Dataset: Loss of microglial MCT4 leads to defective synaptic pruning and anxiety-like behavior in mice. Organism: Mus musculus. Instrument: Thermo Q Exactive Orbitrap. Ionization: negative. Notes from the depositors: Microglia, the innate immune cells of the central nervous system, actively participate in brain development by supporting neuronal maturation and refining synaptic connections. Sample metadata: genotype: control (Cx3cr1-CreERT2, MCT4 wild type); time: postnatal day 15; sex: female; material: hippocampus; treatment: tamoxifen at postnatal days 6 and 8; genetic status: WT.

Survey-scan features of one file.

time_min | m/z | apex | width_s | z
2.56 | 361.191 | 1.3e4 | 2 | -
2.56 | 112.954 | 4.7e3 | 12 | -
2.57 | 557.496 | 5.2e4 | 2 | 1
2.57 | 528.272 | 2.9e4 | 4 | 1
2.57 | 323.189 | 1.1e4 | 2 | -
2.57 | 73.028 | 6.0e3 | 28 | -
2.57 | 241.108 | 5.6e3 | 18 | -
2.58 | 135.893 | 7.6e4 | 3 | -
2.58 | 121.028 | 3.6e4 | 2 | -
2.58 | 132.899 | 3.4e4 | 3 | -
2.58 | 480.309 | 3.1e4 | 17 | 1
2.58 | 137.890 | 2.5e4 | 4 | -
2.58 | 128.034 | 2.5e4 | 26 | -
2.58 | 180.033 | 2.0e4 | 3 | -
2.58 | 441.262 | 1.5e4 | 29 | 1
2.58 | 536.380 | 1.5e4 | 3 | -
2.58 | 216.853 | 1.4e4 | 19 | -
2.58 | 611.383 | 1.3e4 | 3 | -
2.58 | 429.213 | 1.2e4 | 13 | -
2.58 | 818.591 | 8.9e3 | 26 | -
2.58 | 138.889 | 7.4e3 | 6 | -
2.58 | 159.938 | 7.0e3 | 37 | -
2.58 | 375.261 | 6.7e3 | 10 | -
2.58 | 388.297 | 6.1e3 | 21 | -
2.58 | 450.296 | 6.1e3 | 20 | -
2.58 | 256.236 | 6.1e3 | 4 | -
2.58 | 857.517 | 6.0e3 | 5 | -
2.58 | 389.350 | 5.6e3 | 21 | -
2.58 | 879.499 | 4.8e3 | 18 | -
2.58 | 745.502 | 4.3e3 | 5 | -
2.58 | 515.281 | 4.0e3 | 9 | -
2.58 | 788.543 | 4.0e3 | 4 | -
2.59 | 98.396 | 1.3e4 | 3 | -
2.59 | 521.390 | 1.2e4 | 43 | -
2.59 | 98.508 | 6.1e3 | 3 | -
2.59 | 766.541 | 5.4e3 | 2 | -
2.59 | 750.542 | 4.4e3 | 3 | -
2.59 | 791.562 | 4.3e3 | 6 | -
2.59 | 374.281 | 4.1e3 | 3 | -
2.60 | 122.034 | 9.5e4 | 6 | 1
2.60 | 124.014 | 7.6e4 | 6 | -
2.60 | 141.019 | 7.6e4 | 5 | -
2.60 | 108.019 | 6.9e4 | 4 | -
2.60 | 116.024 | 5.2e4 | 4 | -
2.60 | 99.018 | 5.0e4 | 4 | -
2.60 | 159.030 | 4.9e4 | 6 | -
2.60 | 118.003 | 4.6e4 | 4 | -
2.60 | 170.046 | 3.2e4 | 6 | -
2.60 | 133.014 | 3.1e4 | 6 | -
2.60 | 100.998 | 2.9e4 | 4 | -
2.60 | 146.035 | 2.6e4 | 6 | -
2.60 | 174.041 | 2.3e4 | 6 | -
2.60 | 584.515 | 2.3e4 | 4 | -
2.60 | 123.030 | 2.1e4 | 6 | -
2.60 | 138.029 | 1.6e4 | 6 | -
2.60 | 191.057 | 5.2e3 | 7 | -
2.60 | 134.054 | 4.8e3 | 10 | -
2.61 | 145.014 | 4.4e4 | 3 | -
2.61 | 132.019 | 3.9e4 | 4 | -
2.61 | 143.035 | 3.8e4 | 6 | -
2.61 | 155.035 | 3.4e4 | 3 | -
2.61 | 144.019 | 3.1e4 | 3 | -
2.61 | 142.015 | 2.9e4 | 3 | -
2.61 | 119.024 | 2.7e4 | 5 | -
2.61 | 156.030 | 2.6e4 | 4 | -
2.61 | 103.016 | 2.2e4 | 5 | -
2.61 | 182.046 | 2.2e4 | 5 | -
2.61 | 158.035 | 2.2e4 | 3 | -
2.61 | 168.030 | 2.2e4 | 3 | -
2.61 | 186.041 | 2.1e4 | 3 | -
2.61 | 198.041 | 1.9e4 | 3 | -
2.61 | 136.014 | 1.8e4 | 6 | -
2.61 | 128.011 | 1.7e4 | 2 | -
2.61 | 171.030 | 1.7e4 | 3 | -
2.61 | 132.030 | 1.4e4 | 3 | -
2.61 | 172.025 | 1.4e4 | 7 | -
2.61 | 150.030 | 1.3e4 | 4 | -
2.61 | 160.025 | 1.2e4 | 9 | -
2.61 | 200.057 | 1.1e4 | 6 | -
2.61 | 169.014 | 1.1e4 | 4 | -
2.61 | 131.011 | 1.1e4 | 6 | -
2.61 | 166.015 | 1.1e4 | 9 | -
2.61 | 158.010 | 1.0e4 | 11 | -
2.61 | 144.030 | 9.9e3 | 6 | -
2.61 | 184.025 | 9.8e3 | 7 | -
2.61 | 149.009 | 9.8e3 | 4 | -
2.61 | 183.030 | 9.8e3 | 4 | -
2.61 | 213.052 | 9.5e3 | 5 | -
2.61 | 151.025 | 9.4e3 | 3 | -
2.61 | 154.027 | 9.3e3 | 2 | -
2.61 | 160.014 | 9.1e3 | 5 | -
2.61 | 209.057 | 8.8e3 | 4 | -
2.61 | 148.025 | 8.4e3 | 5 | -
2.61 | 190.036 | 7.7e3 | 5 | -
2.61 | 79.016 | 7.7e3 | 9 | -
2.61 | 195.041 | 7.5e3 | 6 | -
2.61 | 227.068 | 7.3e3 | 11 | -
2.61 | 225.052 | 6.6e3 | 4 | -
2.61 | 185.057 | 6.6e3 | 6 | -
2.61 | 194.046 | 6.4e3 | 6 | -
2.61 | 145.027 | 6.1e3 | 3 | -
2.61 | 96.019 | 5.7e3 | 7 | -
2.61 | 93.027 | 5.3e3 | 7 | -
2.63 | 583.512 | 5.4e4 | 4 | -
2.63 | 349.205 | 1.6e4 | 3 | -
2.63 | 299.222 | 1.1e4 | 3 | -
2.63 | 106.016 | 8.9e3 | 5 | -
2.63 | 181.051 | 7.9e3 | 4 | -
2.63 | 171.041 | 5.1e3 | 3 | -
2.63 | 134.058 | 5.0e3 | 14 | -
2.63 | 120.043 | 4.7e3 | 4 | -
2.63 | 240.100 | 4.2e3 | 12 | -
2.63 | 266.116 | 3.9e3 | 5 | -
2.63 | 378.303 | 5.6e3 | 6 | -
2.65 | 609.528 | 9.3e4 | 2 | 1
2.65 | 365.247 | 7.3e4 | 2 | -
2.65 | 375.274 | 4.7e4 | 3 | -
2.65 | 375.221 | 2.8e4 | 3 | -
2.65 | 367.244 | 2.4e4 | 2 | -
2.65 | 447.236 | 6.2e3 | 5 | -
2.65 | 716.523 | 5.6e3 | 22 | -
2.65 | 227.092 | 4.9e3 | 19 | -
2.65 | 271.119 | 4.8e3 | 9 | -
2.65 | 766.512 | 4.4e3 | 11 | -
2.65 | 287.113 | 4.1e3 | 14 | -
2.65 | 135.044 | 3.8e3 | 4 | -
2.65 | 470.287 | 3.6e3 | 4 | -
2.65 | 219.175 | 3.5e3 | 4 | -
2.66 | 500.278 | 4.0e4 | 5 | 1
2.66 | 325.238 | 1.7e4 | 2 | -
2.66 | 149.993 | 4.4e3 | 7 | -
2.66 | 100.002 | 4.1e3 | 4 | -
2.67 | 93.008 | 7.3e4 | 2 | -
2.67 | 104.024 | 3.7e4 | 6 | -
2.67 | 69.008 | 3.3e4 | 3 | -
2.67 | 94.003 | 2.5e4 | 2 | -
2.67 | 65.997 | 2.0e4 | 3 | -
2.67 | 98.011 | 5.9e3 | 4 | -
2.67 | 374.281 | 3.7e3 | 4 | -
2.68 | 241.217 | 1.0e5 | 3 | -
2.69 | 415.306 | 1.8e4 | 2 | -
2.69 | 391.262 | 1.7e4 | 2 | -
2.69 | 311.295 | 1.6e4 | 3 | -
2.69 | 243.087 | 4.1e3 | 13 | -
2.69 | 315.145 | 3.5e3 | 3 | -
2.70 | 555.349 | 1.4e4 | 11 | -
2.70 | 541.334 | 1.0e4 | 14 | -
2.70 | 116.931 | 7.8e3 | 14 | -
2.70 | 106.043 | 6.6e3 | 7 | -
2.70 | 112.998 | 6.6e3 | 33 | -
2.70 | 99.044 | 6.3e3 | 14 | -
2.70 | 156.000 | 6.0e3 | 15 | -
2.70 | 78.917 | 5.8e3 | 4 | -
2.70 | 114.018 | 5.6e3 | 5 | -
2.70 | 134.864 | 5.1e3 | 11 | -
2.70 | 127.075 | 4.9e3 | 5 | -
2.70 | 854.496 | 4.7e3 | 5 | -
2.70 | 97.064 | 4.6e3 | 15 | -
2.70 | 136.897 | 4.6e3 | 7 | -
2.70 | 158.054 | 4.5e3 | 10 | -
2.70 | 547.421 | 4.5e3 | 6 | -
2.70 | 112.986 | 4.0e3 | 12 | -
2.70 | 389.253 | 3.7e3 | 5 | -
2.70 | 117.054 | 3.5e3 | 3 | -
2.70 | 153.867 | 3.4e3 | 5 | -
2.71 | 121.028 | 3.8e4 | 15 | -
2.71 | 102.955 | 1.1e4 | 16 | -
2.71 | 116.923 | 9.7e3 | 12 | -
2.71 | 337.311 | 9.4e3 | 4 | -
2.71 | 776.544 | 8.8e3 | 23 | 1
2.71 | 125.899 | 6.8e3 | 11 | -
2.71 | 331.140 | 4.4e3 | 6 | -
2.72 | 161.912 | 7.1e3 | 28 | -
2.72 | 554.288 | 5.4e3 | 3 | -
2.72 | 161.009 | 4.8e3 | 6 | -
2.72 | 471.263 | 4.1e3 | 5 | -
2.72 | 122.974 | 4.0e3 | 8 | -
2.72 | 451.325 | 3.6e3 | 11 | -
2.73 | 392.283 | 1.7e4 | 32 | -
2.73 | 160.934 | 7.6e3 | 27 | -
2.73 | 125.023 | 5.3e3 | 6 | -
2.73 | 289.129 | 4.0e3 | 12 | -
2.73 | 259.118 | 4.0e3 | 5 | -
2.74 | 365.247 | 4.2e4 | 2 | -
2.74 | 571.512 | 2.7e4 | 2 | -
2.74 | 635.543 | 2.5e4 | 2 | -
2.74 | 367.243 | 1.2e4 | 3 | -
2.74 | 389.350 | 4.6e3 | 8 | -
2.74 | 136.990 | 3.9e3 | 7 | -
2.75 | 137.890 | 2.4e4 | 15 | -
2.75 | 194.905 | 1.3e4 | 30 | -
2.75 | 819.594 | 4.9e3 | 21 | -
2.75 | 125.059 | 4.0e3 | 10 | -
2.75 | 213.149 | 3.7e3 | 6 | -
2.75 | 724.527 | 3.5e3 | 5 | -
2.75 | 363.249 | 3.5e3 | 11 | -
2.75 | 761.580 | 3.2e3 | 4 | -
2.75 | 554.346 | 4.6e4 | 15 | -
2.75 | 540.330 | 3.6e4 | 14 | -
2.75 | 530.301 | 3.3e4 | 12 | 1
